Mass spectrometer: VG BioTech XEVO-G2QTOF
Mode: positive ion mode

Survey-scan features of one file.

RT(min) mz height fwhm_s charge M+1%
6.08 125.057 4.2e1 2 - -
6.09 497.231 3.3e2 4 - -
6.09 623.196 4.8e2 1 - -
6.09 497.238 2.1e2 4 - -
6.09 525.227 1.2e2 3 1 36
6.09 622.187 5.4e1 3 - -
6.10 625.198 6.5e1 4 - -
6.13 624.204 1.2e2 3 - -
6.14 498.240 6.1e1 2 - -
6.14 623.208 2.4e2 1 - -
6.14 125.059 6.0e1 2 - -
6.15 623.197 2.8e2 1 - -
6.15 525.239 5.1e1 1 - -
6.16 624.216 7.8e1 2 - -
6.16 462.193 1.1e2 2 - -
6.18 498.255 2.3e1 2 - -
6.23 632.232 7.5e1 1 - -
6.24 164.038 4.6e2 3 - -
6.24 511.186 4.0e2 4 - -
6.24 632.200 7.6e1 3 - -
6.24 628.219 6.1e1 3 - -
6.24 130.049 4.8e1 2 - -
6.24 475.188 4.1e1 3 - -
6.24 513.187 3.5e1 3 - -
6.25 674.228 3.4e3 3 - -
6.25 511.198 1.1e3 4 1 35
6.25 493.188 6.7e2 3 - -
6.25 676.228 6.2e2 3 - -
6.25 122.027 2.1e2 3 - -
6.25 632.220 1.0e2 3 - -
6.25 475.174 9.4e1 4 - -
6.25 656.215 9.3e1 3 - -
6.25 452.178 4.1e1 1 - -
6.26 493.180 5.8e2 3 - -
6.28 512.211 1.7e2 3 - -
6.29 675.239 4.6e2 1 - -
6.31 164.037 1.9e2 1 - -
6.33 510.176 1.3e2 3 - -
6.34 509.180 5.1e2 2 - -
6.35 510.163 6.8e1 1 - -
6.36 509.170 2.2e2 2 - -
6.45 675.231 1.6e2 2 - -
6.46 511.191 1.8e2 2 - -
6.47 626.267 1.4e2 2 - -
6.47 462.194 8.2e1 1 - -
6.61 493.186 1.2e3 1 1 30
6.61 187.071 1.6e2 2 - -
6.62 431.184 8.1e1 2 - -
6.63 171.080 1.5e2 4 - -
6.64 527.194 2.7e3 4 1 33
6.64 491.173 3.9e2 3 - -
6.65 492.168 1.6e2 3 - -
6.66 383.167 3.1e1 4 - -
6.76 541.226 1.3e2 2 - -
6.96 676.281 1.8e2 1 - -
6.97 675.261 4.1e2 2 1 58
6.98 644.237 4.8e1 1 - -
6.98 644.253 6.9e1 2 - -
6.99 675.293 1.2e2 1 - -
6.99 678.288 5.9e1 2 - -
6.99 657.265 5.7e1 1 - -
7.00 676.262 1.8e2 1 - -
7.00 658.278 1.9e1 2 - -
7.70 513.215 1.3e2 6 - -
7.70 451.158 6.7e1 4 - -
7.71 511.197 3.1e3 5 1 36
7.71 451.182 2.2e2 2 - -
7.71 411.153 5.4e1 5 - -
7.72 494.190 7.4e2 4 - -
7.72 451.168 1.9e2 4 1 39
7.72 171.077 1.8e2 4 - -
7.72 197.093 5.6e1 5 - -
7.72 227.104 2.0e1 5 - -
7.75 494.178 2.7e2 5 - -
7.75 475.184 2.5e2 3 - -
7.75 157.101 9.7e1 4 - -
7.75 155.088 6.6e1 5 - -
7.75 209.093 6.5e1 4 - -
7.75 413.186 2.5e1 5 - -
7.76 513.195 1.4e2 5 1 49
7.76 195.083 7.7e1 6 - -
7.76 143.083 6.5e1 5 - -
7.77 413.176 3.7e1 5 - -
7.79 237.094 2.6e1 3 - -
7.82 512.191 6.4e1 2 - -
10.83 547.247 3.7e1 1 - -
10.83 608.259 1.8e2 2 - -
11.10 621.270 8.0e3 2 1 49
11.10 561.244 1.4e3 2 - -
11.10 474.207 8.0e1 3 - -
11.12 475.209 1.1e2 4 - -
11.18 533.253 1.7e3 4 1 23
11.18 595.292 5.2e2 4 - -
11.18 461.226 2.0e2 5 - -
11.18 593.277 1.1e4 3 1 37
11.18 592.263 4.6e2 4 - -
11.18 473.229 8.1e1 5 - -
11.18 535.276 3.0e1 8 - -
11.25 533.292 4.3e1 3 - -
11.39 460.226 4.8e2 3 - -
11.39 474.254 8.0e1 3 - -
11.40 607.291 2.6e4 4 1 45
11.40 547.269 4.5e3 3 - -
11.40 462.233 2.8e2 2 - -
11.40 433.227 2.1e2 3 1 24
11.40 519.261 1.3e2 3 - -
11.40 473.244 7.0e1 4 - -
11.41 606.274 2.6e2 6 - -
11.41 459.223 2.5e2 3 - -
11.41 473.235 1.4e2 5 - -
11.41 433.248 6.3e1 6 - -
11.42 609.242 1.7e2 5 - -
11.42 492.248 1.3e2 3 - -
11.43 505.215 5.6e1 5 - -
11.47 548.264 3.9e2 4 - -
11.74 224.170 1.4e2 7 - -
11.75 93.068 2.7e1 4 - -
11.78 124.110 7.7e1 8 - -
11.79 224.152 5.9e1 7 - -
11.89 338.341 1.1e3 3 - -
12.20 224.162 1.3e2 4 - -
12.24 124.111 1.0e2 5 - -
12.32 224.167 1.8e2 3 - -
12.37 224.159 1.2e2 4 - -
12.40 124.109 7.7e1 7 - -
12.45 224.164 1.3e2 4 - -
12.61 226.177 5.3e1 2 - -
13.84 97.967 6.1e1 2 - -
14.19 97.970 8.4e1 5 - -
14.35 97.969 5.9e1 6 - -
